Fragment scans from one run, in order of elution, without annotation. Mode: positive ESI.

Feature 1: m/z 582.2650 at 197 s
    582.265(100%)
    553.661(6%)
    506.250(49%)
    474.224(98%)
    430.197(79%)
    412.188(14%)
    395.934(6%)
    339.142(9%)
    226.083(5%)
    108.081(6%)
    70.956(5%)

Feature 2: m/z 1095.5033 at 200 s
    628.253(5%)
    628.136(5%)
    624.504(5%)
    568.249(100%)
    550.241(61%)
    492.234(62%)
    474.225(95%)
    430.198(91%)
    412.187(15%)
    398.785(6%)
    370.400(5%)
    200.206(5%)
    168.180(5%)
    91.962(5%)

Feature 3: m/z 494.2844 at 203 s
    494.288(100%)
    257.102(11%)
    232.840(6%)
    226.083(10%)
    178.153(7%)
    166.047(28%)
    124.037(6%)
    103.070(6%)
    91.054(5%)
    56.917(5%)

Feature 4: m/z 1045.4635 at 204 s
    550.240(100%)
    518.213(1%)
    474.224(74%)
    456.213(3%)
    430.198(55%)
    412.186(9%)
    383.169(2%)
    339.145(5%)
    331.153(2%)
    324.120(1%)
    321.133(3%)
    316.130(1%)
    240.100(2%)
    238.083(1%)

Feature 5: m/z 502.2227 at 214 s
    502.218(100%)
    500.658(6%)
    458.229(84%)
    408.200(5%)
    367.175(16%)
    314.740(5%)
    272.755(5%)
    240.100(23%)
    181.116(5%)

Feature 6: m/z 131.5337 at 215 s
    122.020(5%)
    116.972(8%)
    115.964(21%)
    111.020(2%)
    106.015(11%)
    100.076(2%)
    99.004(4%)
    97.010(100%)
    91.969(3%)
    88.024(13%)
    88.005(58%)
    87.004(2%)
    86.097(5%)
    79.018(2%)
    78.999(4%)
    60.045(3%)
    57.936(2%)
    56.966(4%)

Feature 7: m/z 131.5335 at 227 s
    125.961(2%)
    122.020(3%)
    116.973(7%)
    115.965(21%)
    111.021(4%)
    106.016(11%)
    100.077(2%)
    100.015(3%)
    99.004(1%)
    97.010(100%)
    88.024(13%)
    88.005(69%)
    87.005(2%)
    86.097(4%)
    79.000(3%)
    62.930(2%)
    60.045(2%)
    56.966(4%)

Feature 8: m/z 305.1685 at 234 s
    305.169(100%)
    165.048(54%)
    164.040(42%)
    86.959(3%)
    81.071(4%)

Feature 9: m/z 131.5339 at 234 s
    122.020(4%)
    121.967(2%)
    116.973(9%)
    115.965(20%)
    111.021(3%)
    109.020(2%)
    106.016(10%)
    100.014(2%)
    99.004(2%)
    97.011(100%)
    88.024(10%)
    88.005(71%)
    86.097(4%)
    86.061(2%)
    79.000(3%)
    60.045(2%)
    57.936(2%)
    56.966(3%)

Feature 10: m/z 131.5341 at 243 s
    122.020(2%)
    116.972(10%)
    115.965(23%)
    111.021(2%)
    109.020(1%)
    106.015(13%)
    102.958(1%)
    99.004(2%)
    97.010(100%)
    88.005(83%)
    87.092(1%)
    87.005(2%)
    86.097(4%)
    86.060(2%)
    78.999(2%)
    72.045(1%)
    60.045(2%)
    56.966(3%)

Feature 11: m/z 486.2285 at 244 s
    486.227(100%)
    442.297(2%)
    442.238(37%)
    424.228(23%)
    418.164(1%)
    412.226(10%)
    333.173(2%)
    193.080(2%)
    145.018(1%)
    118.027(2%)
    60.928(1%)
    57.051(1%)

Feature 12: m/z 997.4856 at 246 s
    751.433(3%)
    744.029(4%)
    534.247(90%)
    518.203(5%)
    486.227(37%)
    485.245(3%)
    458.230(100%)
    442.235(5%)
    414.204(62%)
    372.194(6%)
    350.888(3%)
    323.149(5%)
    316.168(8%)
    295.205(3%)
    172.074(4%)
    70.944(3%)

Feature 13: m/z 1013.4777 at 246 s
    863.900(2%)
    534.247(100%)
    458.230(99%)
    446.226(3%)
    414.204(57%)
    372.194(4%)
    367.177(2%)
    349.651(2%)
    332.707(2%)
    323.148(3%)
    316.169(4%)
    194.027(2%)

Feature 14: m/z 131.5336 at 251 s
    122.020(2%)
    121.966(1%)
    116.972(9%)
    115.964(23%)
    111.020(3%)
    106.015(14%)
    100.076(1%)
    97.010(100%)
    95.012(1%)
    88.005(78%)
    87.005(2%)
    86.097(3%)
    79.019(2%)
    78.999(2%)
    72.045(1%)
    60.045(2%)
    57.936(2%)
    56.966(3%)

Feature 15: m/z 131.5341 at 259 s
    122.020(1%)
    116.973(9%)
    115.965(22%)
    111.021(4%)
    106.016(12%)
    100.077(1%)
    100.015(2%)
    98.013(1%)
    97.010(100%)
    88.005(76%)
    87.005(1%)
    86.097(4%)
    86.061(1%)
    79.000(3%)
    62.930(1%)
    60.045(2%)
    57.936(2%)
    56.966(2%)

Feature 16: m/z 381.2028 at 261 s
    381.202(100%)
    371.335(2%)
    273.981(2%)
    255.097(25%)
    240.071(2%)
    227.091(2%)
    223.125(5%)
    165.049(3%)
    164.041(56%)
    163.034(3%)
    105.071(2%)
    93.071(14%)
    92.063(5%)
    91.056(2%)
    62.891(2%)
    61.950(2%)

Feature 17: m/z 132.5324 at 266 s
    118.968(6%)
    117.961(19%)
    115.965(3%)
    112.019(3%)
    110.017(1%)
    107.014(11%)
    105.071(1%)
    101.012(2%)
    100.016(5%)
    98.009(100%)
    97.011(13%)
    89.003(70%)
    88.023(9%)
    88.006(6%)
    86.098(4%)
    79.998(3%)
    72.082(1%)
    59.932(2%)

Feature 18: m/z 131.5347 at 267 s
    122.020(2%)
    116.973(7%)
    115.965(23%)
    111.021(3%)
    106.016(14%)
    100.015(2%)
    97.011(100%)
    88.005(60%)
    87.005(2%)
    86.097(3%)
    79.000(2%)
    62.930(1%)
    60.046(2%)
    56.966(2%)

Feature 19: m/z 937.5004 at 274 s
    488.243(66%)
    472.249(33%)
    444.253(100%)
    428.260(7%)
    410.247(1%)

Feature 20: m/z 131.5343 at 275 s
    122.020(1%)
    121.967(1%)
    116.973(7%)
    115.965(21%)
    111.021(4%)
    106.016(13%)
    100.077(1%)
    100.016(2%)
    97.011(100%)
    88.005(69%)
    87.005(1%)
    86.098(3%)
    79.000(2%)
    62.930(2%)
    60.046(1%)
    57.936(2%)
    56.966(1%)

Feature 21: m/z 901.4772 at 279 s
    647.505(1%)
    528.136(1%)
    470.231(100%)
    454.236(63%)
    426.241(24%)
    397.417(1%)
    379.179(2%)
    349.130(1%)
    277.108(2%)
    248.070(2%)
    224.107(1%)
    195.065(1%)
    186.053(1%)
    170.858(1%)

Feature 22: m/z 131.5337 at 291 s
    121.966(1%)
    116.972(8%)
    115.964(21%)
    111.021(5%)
    106.015(11%)
    100.015(2%)
    97.010(100%)
    88.005(73%)
    86.097(1%)
    79.000(3%)
    62.930(2%)
    57.936(2%)

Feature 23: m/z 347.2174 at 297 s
    347.218(100%)
    339.083(4%)
    165.049(65%)
    164.042(35%)
    57.950(3%)

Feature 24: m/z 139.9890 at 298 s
    139.989(4%)
    116.973(100%)
    114.090(7%)
    98.985(3%)
    98.963(3%)
    80.040(1%)
    74.098(36%)
    58.066(1%)
    57.936(18%)
    56.966(3%)

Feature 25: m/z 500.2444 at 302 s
    500.246(39%)
    456.254(100%)
    394.187(5%)
    316.792(4%)
    292.716(5%)
    243.869(5%)

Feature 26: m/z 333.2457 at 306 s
    333.246(5%)
    315.235(44%)
    125.134(14%)
    83.087(19%)
    70.087(3%)
    69.071(100%)
    57.071(18%)

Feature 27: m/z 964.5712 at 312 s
    874.538(100%)
    790.479(34%)
    744.477(7%)
    679.405(14%)
    622.389(26%)
    579.358(11%)
    518.306(5%)
    427.263(6%)
    396.222(6%)
    268.204(5%)
    144.881(5%)

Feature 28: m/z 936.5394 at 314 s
    936.535(36%)
    892.511(100%)
    892.346(10%)
    691.371(7%)
    507.252(13%)
    432.205(13%)
    423.193(11%)
    418.271(8%)
    414.191(10%)
    368.187(15%)
    273.114(8%)
    269.118(8%)
    224.165(18%)
    215.107(11%)
    185.059(7%)
    174.044(10%)
    160.858(7%)
    100.114(28%)

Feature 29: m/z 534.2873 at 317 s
    534.287(56%)
    490.296(11%)
    462.365(2%)
    458.270(100%)
    367.215(8%)
    366.208(3%)
    352.193(5%)
    337.169(2%)
    74.974(2%)

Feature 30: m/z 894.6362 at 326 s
    894.636(26%)
    682.483(7%)
    555.381(4%)
    537.368(3%)
    467.364(8%)
    442.297(3%)
    424.285(15%)
    398.267(3%)
    340.263(3%)
    241.194(5%)
    227.177(5%)
    199.182(6%)
    156.104(16%)
    128.108(32%)
    100.114(100%)
    86.098(6%)
    72.082(5%)
    72.046(5%)

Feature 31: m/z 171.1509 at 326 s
    171.151(100%)
    106.965(14%)
    89.073(81%)
    88.954(77%)
    83.087(17%)
    72.046(63%)
    60.959(8%)
    55.056(8%)

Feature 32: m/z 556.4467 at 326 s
    556.449(21%)
    387.292(4%)
    371.231(42%)
    336.875(4%)
    325.971(4%)
    297.782(4%)
    177.114(13%)
    162.916(4%)
    133.087(47%)
    89.061(100%)
    87.046(6%)
    77.088(4%)
    74.053(4%)
    57.071(4%)
    54.051(3%)

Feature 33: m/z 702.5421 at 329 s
    702.543(26%)
    581.753(3%)
    503.310(28%)
    409.077(2%)
    366.999(2%)
    344.720(3%)
    296.166(2%)
    253.783(2%)
    177.114(13%)
    133.087(43%)
    107.072(5%)
    102.133(3%)
    90.026(3%)
    89.061(100%)
    87.045(9%)
    79.952(2%)

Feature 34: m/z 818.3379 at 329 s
    818.326(17%)
    577.242(12%)
    312.037(4%)
    265.107(27%)
    252.792(4%)
    173.855(3%)
    173.096(22%)
    131.034(100%)
    82.892(3%)
    71.942(3%)
    57.034(34%)

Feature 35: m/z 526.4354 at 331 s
    526.438(11%)
    509.409(3%)
    443.009(2%)
    398.287(2%)
    327.205(53%)
    239.151(3%)
    202.981(1%)
    185.857(2%)
    177.996(2%)
    177.114(11%)
    133.087(45%)
    107.072(3%)
    89.061(100%)
    87.045(2%)
    71.087(3%)
    57.071(2%)

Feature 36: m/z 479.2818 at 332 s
    479.280(100%)
    454.471(4%)
    434.272(14%)
    416.259(11%)
    371.222(18%)
    325.354(4%)
    125.954(4%)
    120.082(5%)
    67.065(3%)
    65.966(3%)

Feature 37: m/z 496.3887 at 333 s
    496.392(6%)
    297.157(80%)
    283.178(14%)
    269.163(7%)
    251.151(6%)
    191.094(6%)
    177.114(17%)
    175.098(7%)
    147.067(7%)
    133.088(39%)
    131.072(18%)
    120.082(6%)
    103.077(11%)
    103.041(88%)
    89.061(100%)
    87.046(37%)
    71.087(6%)
    59.051(7%)

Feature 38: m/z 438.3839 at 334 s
    438.385(4%)
    421.357(6%)
    404.742(1%)
    239.151(87%)
    195.125(3%)
    177.114(9%)
    151.098(6%)
    133.087(48%)
    107.072(2%)
    89.061(100%)
    87.046(2%)
    85.102(2%)
    84.094(1%)
    71.087(2%)
    57.071(2%)

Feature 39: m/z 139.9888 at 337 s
    116.973(100%)
    114.091(5%)
    98.986(2%)
    98.963(4%)
    74.098(30%)
    57.936(21%)

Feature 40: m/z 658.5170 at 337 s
    658.517(29%)
    641.499(2%)
    459.285(36%)
    415.257(2%)
    327.206(1%)
    283.178(2%)
    265.167(1%)
    221.140(2%)
    177.114(9%)
    133.087(47%)
    131.072(1%)
    107.072(5%)
    89.061(100%)
    87.046(6%)
    73.066(2%)
    71.087(1%)
    57.071(2%)

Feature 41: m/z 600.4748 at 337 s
    600.470(18%)
    474.460(7%)
    457.334(7%)
    415.257(17%)
    395.931(6%)
    327.204(6%)
    218.276(6%)
    146.980(7%)
    133.088(38%)
    90.878(6%)
    89.061(100%)
    87.046(6%)
    55.891(5%)
    54.918(7%)

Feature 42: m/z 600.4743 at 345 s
    600.474(17%)
    415.258(27%)
    335.129(3%)
    282.883(3%)
    270.323(3%)
    270.068(3%)
    241.224(3%)
    177.114(11%)
    139.103(3%)
    133.087(46%)
    107.072(3%)
    91.970(6%)
    89.061(100%)
    87.046(4%)
    73.903(3%)
    58.969(3%)
    52.060(3%)
    51.912(3%)

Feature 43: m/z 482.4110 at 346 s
    482.411(5%)
    465.384(4%)
    283.178(58%)
    239.151(2%)
    228.008(1%)
    195.125(2%)
    177.114(8%)
    133.088(39%)
    107.072(4%)
    91.077(1%)
    89.061(100%)
    87.046(3%)
    57.071(3%)
    55.895(1%)

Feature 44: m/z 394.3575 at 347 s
    377.329(10%)
    328.819(2%)
    303.114(2%)
    225.244(2%)
    195.125(91%)
    177.114(6%)
    151.098(5%)
    133.088(32%)
    130.135(2%)
    107.072(7%)
    89.061(100%)
    71.087(6%)
    57.071(5%)

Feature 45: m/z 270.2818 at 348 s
    270.281(100%)
    244.788(2%)
    198.836(2%)
    158.156(32%)
    104.932(1%)
    78.909(1%)
    71.087(42%)
    57.071(32%)

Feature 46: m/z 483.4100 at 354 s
    466.381(7%)
    442.273(37%)
    357.231(5%)
    336.887(3%)
    310.247(3%)
    298.167(3%)
    284.179(34%)
    283.176(40%)
    186.064(3%)
    178.116(5%)
    177.113(7%)
    134.090(10%)
    133.086(42%)
    107.070(3%)
    95.086(4%)
    93.950(3%)
    90.064(21%)
    89.060(100%)

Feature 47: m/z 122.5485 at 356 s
    103.985(1%)
    97.030(10%)
    95.051(3%)
    88.025(100%)
    79.019(77%)
    70.014(5%)
    62.930(1%)
    56.966(68%)

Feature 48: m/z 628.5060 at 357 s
    628.506(22%)
    611.476(3%)
    415.258(35%)
    309.196(2%)
    221.140(2%)
    177.114(10%)
    133.087(47%)
    131.072(2%)
    117.093(1%)
    107.072(4%)
    89.061(100%)
    87.046(6%)
    85.103(2%)
    73.066(2%)
    71.087(4%)
    57.071(3%)

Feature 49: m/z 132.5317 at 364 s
    121.967(1%)
    118.968(8%)
    117.960(22%)
    115.965(3%)
    112.019(4%)
    110.017(1%)
    109.020(1%)
    107.013(12%)
    101.012(3%)
    100.015(3%)
    98.008(100%)
    97.010(9%)
    89.003(71%)
    88.023(3%)
    88.005(8%)
    79.997(3%)
    62.930(2%)
    59.931(2%)

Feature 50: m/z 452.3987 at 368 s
    452.401(3%)
    435.373(8%)
    253.131(2%)
    239.151(86%)
    195.125(3%)
    195.108(2%)
    177.114(4%)
    157.075(2%)
    151.098(6%)
    133.088(43%)
    107.072(4%)
    96.961(2%)
    89.061(100%)
    87.937(2%)
    87.046(3%)
    82.980(2%)
    71.087(2%)
    57.071(3%)

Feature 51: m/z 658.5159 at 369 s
    658.517(25%)
    641.483(3%)
    459.284(29%)
    346.012(2%)
    243.836(2%)
    214.977(2%)
    187.793(2%)
    177.114(11%)
    133.087(44%)
    131.072(3%)
    121.908(2%)
    107.072(5%)
    89.061(100%)
    87.046(6%)
    73.066(3%)
    57.962(2%)

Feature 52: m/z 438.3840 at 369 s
    421.357(6%)
    346.685(2%)
    323.325(2%)
    253.129(2%)
    239.151(74%)
    230.162(2%)
    195.125(2%)
    177.114(6%)
    151.098(4%)
    133.087(43%)
    107.072(4%)
    89.061(100%)
    87.045(2%)
    71.087(3%)
    69.071(2%)
    57.071(3%)
    51.040(1%)

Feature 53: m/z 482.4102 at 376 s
    482.407(6%)
    465.382(5%)
    387.025(2%)
    283.178(68%)
    269.970(2%)
    177.114(10%)
    133.087(44%)
    107.072(3%)
    89.061(100%)
    87.046(4%)
    71.087(3%)

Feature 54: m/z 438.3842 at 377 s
    421.356(7%)
    340.272(1%)
    239.151(77%)
    195.125(4%)
    177.114(7%)
    151.098(6%)
    133.087(51%)
    107.072(3%)
    89.061(100%)
    85.103(2%)
    71.087(2%)
    57.071(3%)

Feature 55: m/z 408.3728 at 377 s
    391.345(5%)
    281.840(3%)
    254.065(3%)
    195.125(89%)
    177.115(5%)
    151.098(6%)
    133.087(36%)
    107.072(5%)
    103.040(4%)
    99.096(3%)
    89.061(100%)
    87.046(4%)
    71.087(5%)
    69.071(6%)
    57.071(6%)
    57.015(3%)

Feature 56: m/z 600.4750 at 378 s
    600.469(15%)
    510.261(5%)
    445.961(6%)
    415.256(32%)
    400.193(5%)
    228.930(5%)
    220.840(5%)
    184.799(5%)
    177.114(11%)
    133.087(43%)
    119.098(5%)
    118.131(5%)
    91.970(5%)
    89.061(100%)
    87.046(6%)
    75.044(4%)
    66.007(4%)

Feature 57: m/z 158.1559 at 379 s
    158.156(100%)
    123.119(2%)
    102.093(28%)
    58.067(11%)
    57.071(9%)

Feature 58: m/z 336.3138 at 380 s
    319.285(6%)
    253.225(5%)
    151.098(100%)
    133.088(10%)
    107.072(8%)
    89.061(85%)
    57.071(5%)
    56.966(4%)

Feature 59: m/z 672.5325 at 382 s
    672.534(22%)
    629.095(4%)
    544.800(4%)
    459.284(36%)
    436.691(4%)
    198.103(3%)
    177.114(13%)
    133.087(48%)
    89.061(100%)
    87.046(8%)

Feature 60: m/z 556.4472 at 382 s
    556.444(15%)
    541.811(2%)
    539.416(3%)
    371.229(42%)
    327.204(3%)
    308.256(2%)
    177.112(9%)
    144.997(2%)
    135.961(2%)
    133.086(52%)
    126.896(2%)
    115.093(2%)
    107.071(2%)
    89.061(100%)
    87.045(3%)
    73.066(2%)
    71.086(2%)
    57.071(2%)

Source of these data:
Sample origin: Solanum tuberosum
Acquired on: Orbitrap
Sample: extract: methanol with 1% acetic acid; material: tuber skin (periderm)
MassIVE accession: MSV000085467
